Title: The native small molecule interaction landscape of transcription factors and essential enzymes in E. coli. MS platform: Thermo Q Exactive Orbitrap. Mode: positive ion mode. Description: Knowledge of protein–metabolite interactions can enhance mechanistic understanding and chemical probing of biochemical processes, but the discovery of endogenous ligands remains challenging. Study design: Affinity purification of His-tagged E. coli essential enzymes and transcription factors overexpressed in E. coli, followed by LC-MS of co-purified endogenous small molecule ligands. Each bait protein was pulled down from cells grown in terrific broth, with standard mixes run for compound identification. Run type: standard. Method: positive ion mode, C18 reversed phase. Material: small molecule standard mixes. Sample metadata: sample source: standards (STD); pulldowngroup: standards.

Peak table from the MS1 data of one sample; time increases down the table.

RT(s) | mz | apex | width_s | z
129 | 419.182 | 5.5e4 | 8 | -
129 | 425.865 | 3.6e4 | 95 | -
129 | 227.975 | 2.5e4 | 20 | -
130 | 306.869 | 6.0e4 | 140 | -
130 | 320.922 | 3.0e4 | 66 | -
130 | 304.905 | 2.8e4 | 39 | -
130 | 363.044 | 2.8e4 | 15 | -
130 | 269.248 | 2.8e4 | 21 | -
130 | 224.091 | 2.5e4 | 9 | -
130 | 158.954 | 2.4e4 | 18 | -
130 | 178.893 | 2.4e4 | 20 | -
130 | 168.917 | 2.4e4 | 9 | -
130 | 220.932 | 2.3e4 | 9 | -
131 | 234.092 | 3.0e5 | 4 | -
131 | 359.947 | 2.9e5 | 5 | -
131 | 246.042 | 2.6e5 | 5 | -
131 | 216.032 | 2.4e5 | 4 | -
131 | 244.049 | 1.8e5 | 5 | -
131 | 341.936 | 1.7e5 | 4 | -
131 | 194.974 | 1.5e5 | 5 | -
131 | 387.942 | 1.4e5 | 4 | -
131 | 249.993 | 1.3e5 | 5 | -
131 | 215.143 | 1.3e5 | 15 | -
131 | 198.021 | 1.3e5 | 4 | -
131 | 273.030 | 1.1e5 | 4 | -
131 | 248.071 | 1.1e5 | 4 | -
131 | 347.996 | 1.1e5 | 5 | -
131 | 320.025 | 9.8e4 | 4 | -
131 | 254.995 | 9.6e4 | 5 | -
131 | 215.050 | 9.2e4 | 5 | -
131 | 328.954 | 9.0e4 | 5 | -
131 | 291.040 | 8.9e4 | 4 | -
131 | 320.001 | 8.6e4 | 4 | -
131 | 201.034 | 8.6e4 | 5 | -
131 | 178.979 | 8.3e4 | 5 | -
131 | 264.053 | 8.3e4 | 4 | -
131 | 230.951 | 8.2e4 | 5 | -
131 | 238.984 | 8.1e4 | 5 | -
131 | 196.990 | 7.9e4 | 5 | -
131 | 334.017 | 7.8e4 | 4 | -
